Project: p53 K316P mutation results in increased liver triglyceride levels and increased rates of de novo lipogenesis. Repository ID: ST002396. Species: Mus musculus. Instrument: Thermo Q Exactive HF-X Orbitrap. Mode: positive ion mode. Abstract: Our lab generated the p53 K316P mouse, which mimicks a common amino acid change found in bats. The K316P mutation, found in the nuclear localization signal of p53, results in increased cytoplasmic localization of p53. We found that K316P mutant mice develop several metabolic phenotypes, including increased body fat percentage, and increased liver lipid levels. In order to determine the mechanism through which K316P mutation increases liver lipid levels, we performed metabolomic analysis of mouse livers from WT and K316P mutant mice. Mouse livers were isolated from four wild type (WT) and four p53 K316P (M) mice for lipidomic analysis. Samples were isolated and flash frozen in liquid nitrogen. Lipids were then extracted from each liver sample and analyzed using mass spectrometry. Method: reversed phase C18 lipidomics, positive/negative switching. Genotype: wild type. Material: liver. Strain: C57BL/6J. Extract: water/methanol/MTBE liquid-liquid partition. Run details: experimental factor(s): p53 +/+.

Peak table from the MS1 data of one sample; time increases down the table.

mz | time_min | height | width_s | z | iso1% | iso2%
1601.2318 | 10.92 | 1.5e7 | 5 | 1 | 51 | -
1638.2434 | 10.92 | 1.2e7 | 5 | 1 | 108 | 55
1583.1941 | 10.92 | 1.1e7 | 9 | - | - | -
1632.1955 | 10.92 | 1.1e7 | 6 | 1 | 104 | -
669.5461 | 10.92 | 1.0e7 | 12 | 1 | 47 | -
686.5730 | 10.92 | 7.9e6 | 12 | - | - | -
584.5606 | 10.92 | 4.0e6 | 7 | - | - | -
332.2949 | 10.92 | 3.2e6 | 7 | - | - | -
808.5244 | 10.92 | 3.0e6 | 9 | - | - | -
763.5235 | 10.92 | 3.0e6 | 5 | - | - | -
749.5085 | 10.92 | 2.8e6 | 15 | - | - | -
1644.1973 | 10.92 | 1.9e6 | 6 | - | - | -
793.6278 | 10.92 | 1.9e6 | 8 | - | - | -
655.4704 | 10.94 | 2.6e7 | 8 | 1 | 39 | 12
1438.8798 | 10.94 | 2.4e7 | 7 | 1 | 74 | 40
287.2370 | 10.94 | 1.7e7 | 7 | 1 | 25 | -
269.2265 | 10.94 | 1.2e7 | 7 | 1 | 19 | -
681.4865 | 10.94 | 1.1e7 | 8 | 1 | 40 | -
625.5200 | 10.94 | 1.1e7 | 9 | 1 | 47 | -
387.2897 | 10.94 | 8.2e6 | 8 | - | - | -
1473.9160 | 10.94 | 7.5e6 | 5 | 1 | 88 | -
691.5289 | 10.94 | 7.2e6 | 12 | 1 | 46 | -
264.2688 | 10.94 | 3.2e6 | 5 | - | - | -
1263.8293 | 10.94 | 2.9e6 | 7 | - | - | -
1202.8612 | 10.94 | 2.4e6 | 56 | - | - | -
790.5665 | 10.94 | 2.0e6 | 7 | - | - | -
696.6504 | 10.94 | 2.0e6 | 11 | - | - | -
663.4945 | 10.94 | 1.5e6 | 13 | - | - | -
491.3733 | 10.94 | 1.4e6 | 12 | - | - | -
1552.1327 | 10.97 | 2.8e7 | 7 | 1 | 90 | -
799.6370 | 10.97 | 1.0e7 | 9 | - | - | -
1548.1319 | 10.97 | 1.0e7 | 7 | 1 | 97 | -
1547.1203 | 10.97 | 4.9e6 | 7 | - | - | -
1253.8097 | 10.97 | 4.8e6 | 8 | 1 | 83 | -
1574.1118 | 10.97 | 4.3e6 | 9 | 1 | 102 | -
664.4575 | 10.97 | 4.3e6 | 27 | - | - | -
604.6032 | 10.97 | 4.1e6 | 8 | 1 | 42 | -
1235.8001 | 10.97 | 3.4e6 | 7 | 1 | 60 | -
523.4731 | 10.97 | 3.0e6 | 13 | - | - | -
1616.1928 | 10.97 | 2.3e6 | 8 | - | - | -
902.8163 | 10.97 | 1.4e6 | 8 | - | - | -
1186.8489 | 10.97 | 1.4e6 | 15 | - | - | -
764.5715 | 10.97 | 1.1e6 | 8 | - | - | -
392.2929 | 10.99 | 2.2e7 | 7 | 1 | 25 | -
549.4887 | 10.99 | 2.1e7 | 7 | 1 | 37 | -
804.5530 | 10.99 | 1.8e7 | 8 | 1 | 44 | -
1520.1061 | 10.99 | 1.5e7 | 7 | 1 | 101 | -
311.2584 | 10.99 | 1.4e7 | 7 | - | - | -
589.4810 | 10.99 | 1.2e7 | 7 | 1 | 41 | -
1531.1325 | 10.99 | 1.1e7 | 5 | 1 | 67 | -
1496.1078 | 10.99 | 9.5e6 | 7 | - | - | -
294.3159 | 10.99 | 9.4e6 | 7 | - | - | -
285.2217 | 10.99 | 7.1e6 | 5 | - | - | -
732.5538 | 10.99 | 6.9e6 | 8 | 1 | 61 | -
584.5259 | 10.99 | 6.8e6 | 5 | 1 | 34 | -
591.5357 | 10.99 | 5.3e6 | 8 | - | - | -
484.2831 | 10.99 | 4.9e6 | 5 | - | - | -
1512.1296 | 10.99 | 4.3e6 | 11 | - | - | -
1510.1228 | 10.99 | 4.0e6 | 8 | - | - | -
766.6564 | 10.99 | 3.3e6 | 7 | 1 | 54 | -
330.2794 | 10.99 | 3.1e6 | 8 | - | - | -
731.5006 | 10.99 | 2.9e6 | 5 | - | - | -
874.6718 | 10.99 | 1.8e6 | 9 | - | - | -
794.6058 | 11.01 | 1.8e7 | 7 | 1 | 53 | -
832.5845 | 11.01 | 1.4e7 | 16 | 1 | 47 | -
561.5249 | 11.01 | 4.5e6 | 5 | - | - | -
1237.8150 | 11.01 | 4.4e6 | 5 | 1 | 62 | -
717.5437 | 11.01 | 2.4e6 | 9 | - | - | -
876.7988 | 11.01 | 1.9e6 | 12 | 1 | 63 | -
848.5570 | 11.01 | 1.8e6 | 13 | - | - | -
757.5556 | 11.01 | 1.7e6 | 15 | - | - | -
980.7986 | 11.01 | 1.6e6 | 7 | - | - | -
1092.7691 | 11.01 | 1.5e6 | 13 | - | - | -
881.7579 | 11.01 | 1.4e6 | 5 | - | - | -
850.6315 | 11.03 | 1.3e7 | 7 | 1 | 49 | -
886.6312 | 11.03 | 1.0e7 | 7 | 1 | 45 | -
780.5511 | 11.03 | 7.6e6 | 11 | 1 | 56 | -
716.5953 | 11.03 | 5.9e6 | 7 | 1 | 43 | -
724.5264 | 11.03 | 5.2e6 | 5 | - | - | -
824.5577 | 11.03 | 3.2e6 | 5 | 1 | 58 | -
825.6591 | 11.03 | 2.7e6 | 5 | - | - | -
439.3786 | 11.03 | 2.0e6 | 7 | - | - | -
537.4887 | 11.03 | 2.0e6 | 7 | - | - | -
830.5701 | 11.03 | 1.8e6 | 8 | - | - | -
343.2958 | 11.03 | 1.5e6 | 18 | - | - | -
781.5945 | 11.06 | 6.4e6 | 7 | - | - | -
296.2951 | 11.06 | 1.9e6 | 21 | - | - | -
593.5139 | 11.08 | 2.5e7 | 6 | 1 | 46 | -
613.5544 | 11.08 | 2.3e7 | 6 | 1 | 38 | -
755.5781 | 11.08 | 2.0e7 | 6 | 1 | 24 | -
657.4852 | 11.08 | 2.0e7 | 6 | 1 | 37 | -
282.2793 | 11.08 | 1.2e7 | 6 | - | - | -
1208.0023 | 11.08 | 8.2e6 | 7 | 1 | 74 | -
245.2265 | 11.08 | 6.9e6 | 6 | - | - | -
842.5664 | 11.08 | 6.8e6 | 5 | - | - | -
1234.0184 | 11.08 | 6.0e6 | 5 | 1 | 98 | -
813.5482 | 11.08 | 2.7e6 | 20 | - | - | -
712.5882 | 11.08 | 2.1e6 | 13 | - | - | -
695.5603 | 11.08 | 2.0e6 | 12 | - | - | -
617.5510 | 11.10 | 2.5e7 | 6 | 1 | 44 | -
890.6640 | 11.10 | 1.9e7 | 6 | 1 | 45 | 17
263.2370 | 11.10 | 1.5e7 | 6 | 1 | 23 | -
1608.1916 | 11.10 | 1.3e7 | 6 | 1 | 80 | -
742.6126 | 11.10 | 1.3e7 | 6 | 1 | 51 | -
818.5675 | 11.10 | 1.0e7 | 9 | - | - | -
1634.2106 | 11.10 | 9.5e6 | 5 | 1 | 93 | 60
876.5885 | 11.10 | 8.9e6 | 8 | 1 | 49 | -
1582.1743 | 11.10 | 8.5e6 | 6 | 1 | 84 | -
800.5558 | 11.10 | 7.8e6 | 8 | 1 | 42 | -
799.5963 | 11.10 | 7.1e6 | 6 | - | - | -
704.5545 | 11.10 | 6.9e6 | 9 | 1 | 48 | -
1592.1808 | 11.10 | 6.3e6 | 13 | 1 | 117 | 94
1596.1954 | 11.10 | 6.2e6 | 8 | 1 | 83 | -
1625.2330 | 11.10 | 5.6e6 | 5 | - | - | -
1540.1649 | 11.10 | 5.1e6 | 8 | 1 | 103 | -
563.5407 | 11.10 | 4.3e6 | 8 | 1 | 46 | -
1658.2069 | 11.10 | 4.2e6 | 5 | - | - | -
1614.2417 | 11.10 | 3.9e6 | 12 | 1 | 112 | -
1660.2297 | 11.10 | 2.7e6 | 8 | - | - | -
265.2525 | 11.10 | 2.3e6 | 5 | - | - | -
1584.1960 | 11.12 | 3.0e7 | 6 | 1 | 105 | 51
1676.2590 | 11.12 | 1.7e7 | 6 | 1 | 113 | 84
1558.1779 | 11.12 | 1.5e7 | 8 | 1 | 93 | 40
1546.1803 | 11.12 | 1.1e7 | 8 | 1 | 76 | -
1606.1706 | 11.12 | 8.7e6 | 6 | 1 | 74 | -
1556.1579 | 11.12 | 8.4e6 | 8 | 1 | 81 | -
1549.1880 | 11.12 | 7.1e6 | 5 | - | - | -
1516.1687 | 11.12 | 7.1e6 | 5 | 1 | 88 | 51
1648.2237 | 11.12 | 6.2e6 | 6 | 1 | 94 | -
1532.1628 | 11.12 | 4.3e6 | 8 | 1 | 87 | 48
1491.1545 | 11.12 | 4.0e6 | 4 | - | - | -
1566.1685 | 11.12 | 4.0e6 | 13 | - | - | -
725.5102 | 11.12 | 3.7e6 | 6 | - | - | -
1403.1087 | 11.12 | 3.6e6 | 6 | 1 | 71 | -
1545.1695 | 11.12 | 2.5e6 | 5 | - | - | -
728.5596 | 11.14 | 2.8e7 | 6 | 1 | 43 | -
1598.2104 | 11.14 | 2.4e7 | 6 | - | - | -
1652.2557 | 11.14 | 1.5e7 | 12 | 1 | 84 | -
1572.1934 | 11.14 | 1.4e7 | 6 | - | - | -
751.5235 | 11.14 | 1.2e7 | 8 | 1 | 32 | -
780.6274 | 11.14 | 9.2e6 | 6 | - | - | -
524.3715 | 11.14 | 5.2e6 | 6 | - | - | -
403.2842 | 11.14 | 3.7e6 | 6 | - | - | -
587.5402 | 11.14 | 3.3e6 | 6 | - | - | -
1613.7196 | 11.14 | 2.5e6 | 8 | - | - | -
1205.4085 | 11.14 | 2.2e6 | 7 | - | - | -
798.6371 | 11.16 | 1.3e7 | 7 | - | - | -
872.6540 | 11.16 | 7.3e6 | 5 | 1 | 49 | -
1187.7508 | 11.16 | 4.8e6 | 10 | 1 | 89 | -
365.3054 | 11.16 | 2.9e6 | 14 | - | - | -
517.4614 | 11.16 | 1.6e6 | 10 | - | - | -
1547.2520 | 11.19 | 2.8e7 | 7 | 1 | 90 | 46
704.5847 | 11.19 | 9.9e6 | 5 | 1 | 50 | -
1649.2958 | 11.19 | 6.8e6 | 5 | - | - | -
578.6599 | 11.19 | 1.7e6 | 13 | - | - | -
1570.3086 | 11.21 | 2.6e7 | 7 | 1 | 113 | 49
849.6222 | 11.21 | 1.1e7 | 7 | - | - | -
1654.2702 | 11.21 | 9.6e6 | 12 | 1 | 84 | 40
1596.3159 | 11.21 | 8.4e6 | 7 | 1 | 115 | -
793.6589 | 11.21 | 7.0e6 | 7 | 1 | 49 | -
1569.2359 | 11.21 | 5.8e6 | 7 | - | - | -
876.6470 | 11.21 | 5.5e6 | 12 | - | - | -
1662.2697 | 11.21 | 2.3e6 | 7 | - | - | -
1544.2929 | 11.23 | 2.2e7 | 5 | - | - | -
589.5560 | 11.23 | 1.9e7 | 7 | 1 | 55 | 9
1470.9069 | 11.23 | 1.7e7 | 7 | 1 | 76 | 40
1518.2741 | 11.23 | 1.5e7 | 5 | 1 | 90 | -
778.5756 | 11.23 | 1.4e7 | 7 | 1 | 47 | -
1595.2537 | 11.23 | 1.2e7 | 5 | - | - | -
1650.2347 | 11.23 | 1.1e7 | 7 | 1 | 95 | -
1546.3004 | 11.23 | 1.0e7 | 5 | - | - | -
741.6283 | 11.23 | 9.5e6 | 5 | 1 | 44 | -
1624.2215 | 11.23 | 9.4e6 | 14 | - | - | -
1621.2687 | 11.23 | 9.1e6 | 7 | - | - | -
548.5406 | 11.23 | 9.0e6 | 7 | 1 | 27 | -
874.6685 | 11.23 | 8.2e6 | 7 | 1 | 61 | -
734.6062 | 11.23 | 8.2e6 | 7 | 1 | 46 | -
722.5468 | 11.23 | 6.4e6 | 7 | - | - | -
600.5711 | 11.23 | 3.2e6 | 11 | - | - | -
1452.8990 | 11.23 | 3.2e6 | 8 | 1 | 106 | -
852.5883 | 11.25 | 2.6e7 | 8 | 1 | 56 | 18
681.5819 | 11.25 | 8.6e6 | 12 | 1 | 39 | -
777.5409 | 11.25 | 8.3e6 | 8 | 1 | 31 | -
645.5457 | 11.25 | 7.6e6 | 18 | 1 | 44 | -
662.5722 | 11.25 | 6.6e6 | 17 | - | - | -
1492.8886 | 11.25 | 6.5e6 | 8 | 1 | 91 | -
363.2894 | 11.25 | 6.3e6 | 8 | - | - | -
767.6433 | 11.25 | 6.1e6 | 11 | 1 | 54 | -
1555.2171 | 11.25 | 3.1e6 | 9 | - | - | -
643.5669 | 11.25 | 3.1e6 | 7 | 1 | 51 | -
829.6786 | 11.25 | 2.9e6 | 8 | - | - | -
749.5670 | 11.25 | 2.8e6 | 5 | - | - | -
1092.7662 | 11.25 | 2.0e6 | 35 | - | - | -
904.6102 | 11.25 | 1.3e6 | 12 | - | - | -
1610.2128 | 11.27 | 1.9e7 | 5 | 1 | 114 | 58
1560.1980 | 11.27 | 7.3e6 | 7 | 1 | 97 | 57
574.5567 | 11.27 | 6.0e6 | 7 | 1 | 43 | -
1632.1828 | 11.27 | 5.4e6 | 8 | 1 | 129 | 78
1526.1571 | 11.27 | 4.0e6 | 5 | 1 | 77 | 47
1663.2724 | 11.27 | 2.0e6 | 5 | - | - | -
262.2532 | 11.27 | 1.8e6 | 11 | - | - | -
1542.1481 | 11.30 | 2.9e7 | 5 | 1 | 91 | 48
1592.1630 | 11.30 | 2.7e7 | 5 | 1 | 96 | 61
346.3334 | 11.30 | 2.3e7 | 5 | 1 | 20 | -
605.5835 | 11.30 | 2.0e7 | 5 | 1 | 33 | -
299.2582 | 11.30 | 1.5e7 | 7 | - | - | -
720.5543 | 11.30 | 1.3e7 | 7 | 1 | 40 | -
1564.1301 | 11.30 | 9.4e6 | 7 | 1 | 97 | 66
626.5127 | 11.30 | 8.8e6 | 5 | - | - | -
853.6517 | 11.30 | 8.7e6 | 8 | 1 | 28 | -
642.5155 | 11.30 | 7.1e6 | 15 | - | - | -
755.5778 | 11.30 | 6.5e6 | 8 | - | - | -
900.6844 | 11.30 | 6.0e6 | 5 | - | - | -
1518.1455 | 11.30 | 5.6e6 | 7 | 1 | 75 | 44
649.5177 | 11.30 | 5.1e6 | 5 | - | - | -
614.5499 | 11.30 | 3.3e6 | 7 | - | - | -
369.3366 | 11.30 | 3.1e6 | 7 | - | - | -
1590.1443 | 11.30 | 2.6e6 | 8 | - | - | -
379.2848 | 11.30 | 2.2e6 | 7 | - | - | -
523.4727 | 11.30 | 1.7e6 | 15 | - | - | -
844.5818 | 11.30 | 1.6e6 | 9 | - | - | -
1107.7876 | 11.30 | 1.3e6 | 30 | - | - | -
339.3456 | 11.30 | 9.8e5 | 20 | - | - | -
824.6530 | 11.32 | 3.0e7 | 7 | 1 | 53 | -
730.6011 | 11.32 | 1.7e7 | 5 | 1 | 51 | -
579.5350 | 11.32 | 1.2e7 | 7 | 1 | 40 | -
764.6408 | 11.32 | 1.0e7 | 11 | 1 | 51 | -
1492.1325 | 11.32 | 9.8e6 | 5 | 1 | 82 | -
766.5758 | 11.32 | 7.1e6 | 7 | 1 | 55 | -
735.5507 | 11.32 | 7.1e6 | 5 | 1 | 55 | -
870.6340 | 11.32 | 6.5e6 | 5 | 1 | 43 | -
1514.1156 | 11.32 | 5.1e6 | 5 | 1 | 82 | 83
475.3790 | 11.32 | 4.1e6 | 7 | - | - | -
812.5460 | 11.32 | 3.5e6 | 30 | - | - | -
639.4965 | 11.32 | 2.9e6 | 7 | 1 | 43 | -
563.5038 | 11.32 | 2.9e6 | 9 | - | - | -
742.5380 | 11.32 | 2.7e6 | 7 | - | - | -
1540.1307 | 11.32 | 2.6e6 | 12 | 1 | 84 | -
756.5539 | 11.32 | 2.5e6 | 34 | - | - | -
537.4881 | 11.32 | 2.1e6 | 11 | - | - | -
806.6418 | 11.32 | 2.0e6 | 7 | - | - | -
892.7455 | 11.32 | 1.8e6 | 5 | - | - | -
752.5291 | 11.32 | 1.8e6 | 8 | - | - | -
603.5912 | 11.32 | 1.5e6 | 8 | - | - | -
515.4104 | 11.32 | 1.3e6 | 5 | - | - | -
538.5395 | 11.32 | 1.1e6 | 27 | - | - | -
864.6475 | 11.34 | 3.1e7 | 7 | 1 | 51 | -
830.6065 | 11.34 | 7.0e6 | 7 | 1 | 51 | -
819.6459 | 11.34 | 6.6e6 | 12 | 1 | 30 | -
790.5327 | 11.34 | 6.4e6 | 9 | 1 | 43 | -
780.5530 | 11.34 | 6.2e6 | 30 | 1 | 45 | -
833.5873 | 11.34 | 5.2e6 | 19 | - | - | -
828.5502 | 11.34 | 1.7e6 | 26 | - | - | -
1536.0989 | 11.34 | 1.6e6 | 7 | - | - | -
805.5556 | 11.34 | 1.6e6 | 20 | - | - | -
401.2689 | 11.34 | 1.5e6 | 5 | - | - | -
1571.1752 | 11.34 | 1.3e6 | 8 | - | - | -
467.3734 | 11.34 | 1.2e6 | 11 | - | - | -
341.3054 | 11.36 | 2.8e7 | 7 | 1 | 24 | -
548.5045 | 11.36 | 2.4e7 | 7 | 1 | 36 | -
707.5019 | 11.36 | 2.1e7 | 7 | 1 | 46 | 16
552.6086 | 11.36 | 1.2e7 | 7 | 1 | 42 | -
651.5356 | 11.36 | 8.1e6 | 8 | - | - | -
385.2740 | 11.36 | 8.0e6 | 7 | 1 | 29 | -
626.5874 | 11.36 | 6.6e6 | 11 | 1 | 40 | -
666.5806 | 11.36 | 5.2e6 | 7 | 1 | 48 | -
628.6031 | 11.36 | 4.8e6 | 7 | - | - | -
419.3524 | 11.36 | 4.6e6 | 5 | - | - | -
878.6634 | 11.36 | 4.2e6 | 8 | 1 | 51 | -
311.2370 | 11.36 | 3.5e6 | 7 | - | - | -
795.6073 | 11.36 | 1.8e6 | 7 | - | - | -
1608.1965 | 11.36 | 1.1e6 | 7 | - | - | -
365.1059 | 11.36 | 1.0e6 | 22 | - | - | -
862.6307 | 11.38 | 2.8e7 | 8 | 1 | 57 | -
738.6248 | 11.38 | 2.5e7 | 5 | 1 | 48 | 12
830.6491 | 11.38 | 2.1e7 | 7 | 1 | 52 | -
790.6572 | 11.38 | 1.4e7 | 8 | 1 | 63 | 18
576.5722 | 11.38 | 9.9e6 | 5 | 1 | 41 | -
475.4151 | 11.38 | 9.2e6 | 7 | - | - | -
718.5989 | 11.38 | 6.6e6 | 11 | 1 | 51 | -
264.2688 | 11.38 | 4.5e6 | 8 | - | - | -
878.6042 | 11.38 | 3.7e6 | 8 | 1 | 52 | -
569.4338 | 11.38 | 2.8e6 | 5 | - | - | -
848.5583 | 11.38 | 2.4e6 | 9 | - | - | -
463.3785 | 11.38 | 1.7e6 | 15 | - | - | -
553.4600 | 11.38 | 1.6e6 | 5 | - | - | -
654.5529 | 11.38 | 1.5e6 | 16 | - | - | -
714.6062 | 11.38 | 1.2e6 | 7 | - | - | -
852.6463 | 11.41 | 2.0e7 | 7 | - | - | -
826.5723 | 11.41 | 1.1e7 | 7 | 1 | 53 | -
756.6313 | 11.41 | 1.1e7 | 12 | 1 | 45 | -
550.6293 | 11.41 | 9.5e6 | 19 | - | - | -
663.5728 | 11.41 | 7.1e6 | 7 | - | - | -
888.6461 | 11.41 | 5.5e6 | 7 | 1 | 57 | -
844.6202 | 11.41 | 4.8e6 | 5 | - | - | -
1576.1650 | 11.41 | 4.8e6 | 5 | 1 | 91 | 55
788.6682 | 11.41 | 4.5e6 | 7 | - | - | -
816.5491 | 11.41 | 3.2e6 | 8 | 1 | 64 | -
1546.1656 | 11.41 | 2.5e6 | 11 | - | - | -
491.3736 | 11.41 | 2.5e6 | 17 | - | - | -
411.3472 | 11.41 | 2.1e6 | 5 | - | - | -
874.6265 | 11.41 | 2.0e6 | 8 | - | - | -
766.6472 | 11.41 | 1.6e6 | 11 | - | - | -
282.2793 | 11.43 | 2.9e7 | 7 | 1 | 21 | -
666.6876 | 11.43 | 2.6e7 | 7 | 1 | 45 | 10
652.6719 | 11.43 | 2.0e7 | 7 | 1 | 40 | 9
794.5649 | 11.43 | 1.6e7 | 9 | 1 | 46 | -
802.5736 | 11.43 | 1.4e7 | 7 | 1 | 48 | -
639.5710 | 11.43 | 1.2e7 | 7 | - | - | -
853.6782 | 11.43 | 1.1e7 | 7 | 1 | 61 | -
309.3265 | 11.43 | 9.8e6 | 7 | - | - | -
629.5122 | 11.43 | 9.3e6 | 7 | 1 | 40 | -
281.2953 | 11.43 | 9.2e6 | 7 | - | - | -
1552.1690 | 11.43 | 8.6e6 | 5 | 1 | 93 | 45
389.3054 | 11.43 | 6.8e6 | 8 | 1 | 27 | -
589.5195 | 11.43 | 6.7e6 | 7 | 1 | 39 | -
392.2926 | 11.43 | 3.9e6 | 7 | - | - | -
624.5569 | 11.43 | 3.9e6 | 7 | - | - | -
327.3371 | 11.43 | 3.6e6 | 5 | - | - | -
327.2895 | 11.43 | 2.9e6 | 5 | - | - | -
1296.3656 | 11.43 | 2.3e6 | 5 | - | - | -
299.3058 | 11.43 | 2.0e6 | 5 | - | - | -
769.5953 | 11.43 | 1.9e6 | 11 | - | - | -
645.4867 | 11.43 | 1.8e6 | 5 | - | - | -
697.5768 | 11.43 | 1.8e6 | 7 | - | - | -
655.5287 | 11.43 | 1.6e6 | 5 | - | - | -
624.5077 | 11.43 | 1.3e6 | 23 | - | - | -
638.6563 | 11.43 | 1.1e6 | 5 | - | - | -
850.6691 | 11.45 | 2.5e7 | 7 | 1 | 60 | -
813.6839 | 11.45 | 2.4e7 | 7 | 1 | 48 | 14
916.6795 | 11.45 | 1.3e7 | 5 | 1 | 59 | -
517.4622 | 11.45 | 7.8e6 | 7 | 1 | 40 | -
835.6659 | 11.45 | 4.7e6 | 7 | - | - | -
381.3367 | 11.45 | 3.8e6 | 7 | - | - | -
872.6509 | 11.45 | 3.3e6 | 7 | 1 | 68 | -
781.6599 | 11.45 | 3.1e6 | 5 | 1 | 63 | -
704.5827 | 11.45 | 2.5e6 | 7 | - | - | -
768.5891 | 11.45 | 2.1e6 | 8 | - | - | -
483.3683 | 11.45 | 1.7e6 | 8 | - | - | -
678.5673 | 11.45 | 1.2e6 | 9 | - | - | -
332.3312 | 11.45 | 9.5e5 | 20 | - | - | -
827.6660 | 11.47 | 1.7e7 | 12 | - | - | -
783.6361 | 11.47 | 7.0e6 | 5 | - | - | -
523.4512 | 11.47 | 2.2e6 | 5 | - | - | -
764.5749 | 11.47 | 1.9e6 | 30 | - | - | -
612.5931 | 11.47 | 1.7e6 | 16 | - | - | -
848.7191 | 11.47 | 8.9e5 | 7 | - | - | -
284.3313 | 11.47 | 8.6e5 | 22 | - | - | -
806.6067 | 11.50 | 2.4e7 | 11 | 1 | 54 | -
876.6849 | 11.50 | 1.8e7 | 5 | 1 | 56 | 20
665.5874 | 11.50 | 8.7e6 | 18 | 1 | 51 | -
682.6349 | 11.50 | 4.9e6 | 8 | 1 | 44 | -
723.5539 | 11.50 | 4.9e6 | 7 | 1 | 57 | -
1197.7966 | 11.50 | 4.7e6 | 5 | 1 | 80 | 40
828.5889 | 11.50 | 3.6e6 | 19 | 1 | 47 | -
855.6706 | 11.50 | 3.3e6 | 12 | - | - | -
664.6246 | 11.50 | 2.7e6 | 7 | - | - | -
739.5282 | 11.50 | 1.7e6 | 11 | - | - | -
573.4884 | 11.50 | 1.5e6 | 27 | - | - | -
850.5707 | 11.50 | 1.2e6 | 9 | - | - | -
733.5587 | 11.50 | 9.5e5 | 19 | - | - | -
1466.9103 | 11.52 | 1.5e7 | 7 | 1 | 77 | 40
736.5619 | 11.52 | 1.4e7 | 7 | 1 | 36 | -
846.6358 | 11.52 | 1.0e7 | 7 | 1 | 50 | -
912.6460 | 11.52 | 5.7e6 | 5 | 1 | 48 | -
1501.9477 | 11.52 | 3.8e6 | 7 | 1 | 90 | 54
1522.8771 | 11.52 | 2.3e6 | 5 | - | - | -
835.2815 | 11.52 | 1.4e6 | 5 | - | - | -
703.5466 | 11.52 | 1.2e6 | 12 | - | - | -
770.6037 | 11.54 | 2.0e7 | 7 | 1 | 47 | -
1171.7816 | 11.54 | 1.1e7 | 7 | 1 | 71 | 30
783.6096 | 11.54 | 9.9e6 | 5 | - | - | -
755.6436 | 11.54 | 5.9e6 | 7 | - | - | -
1149.8000 | 11.54 | 5.3e6 | 7 | 1 | 73 | -
642.5909 | 11.54 | 4.8e6 | 7 | - | - | -
1281.8419 | 11.54 | 4.6e6 | 8 | 1 | 62 | 29
625.5180 | 11.54 | 4.0e6 | 8 | - | - | -
614.5879 | 11.54 | 3.8e6 | 7 | - | - | -
654.5803 | 11.54 | 3.5e6 | 4 | - | - | -
692.5825 | 11.54 | 3.4e6 | 9 | - | - | -
850.6295 | 11.54 | 3.2e6 | 12 | - | - | -
1263.8304 | 11.54 | 2.4e6 | 7 | 1 | 83 | -
697.5383 | 11.54 | 2.1e6 | 8 | - | - | -
620.5978 | 11.54 | 1.5e6 | 15 | - | - | -
296.2949 | 11.54 | 1.4e6 | 31 | - | - | -
714.5791 | 11.54 | 1.3e6 | 9 | - | - | -
829.5547 | 11.54 | 9.3e5 | 7 | - | - | -
427.2846 | 11.56 | 1.5e7 | 7 | 1 | 36 | -
751.5633 | 11.56 | 1.4e7 | 5 | 1 | 56 | -
729.5824 | 11.56 | 9.5e6 | 7 | - | - | -
693.5431 | 11.56 | 8.8e6 | 7 | 1 | 49 | -
545.5089 | 11.56 | 7.5e6 | 5 | - | - | -
684.5558 | 11.56 | 7.3e6 | 7 | - | - | -
1265.8460 | 11.56 | 7.3e6 | 5 | 1 | 62 | 33
689.5119 | 11.56 | 6.4e6 | 5 | - | - | -
794.6434 | 11.56 | 6.4e6 | 5 | - | - | -
562.5560 | 11.56 | 6.3e6 | 5 | 1 | 38 | -
632.6343 | 11.56 | 6.0e6 | 8 | 1 | 46 | -
688.5881 | 11.56 | 5.8e6 | 7 | 1 | 62 | -
656.6188 | 11.56 | 5.8e6 | 7 | 1 | 43 | -
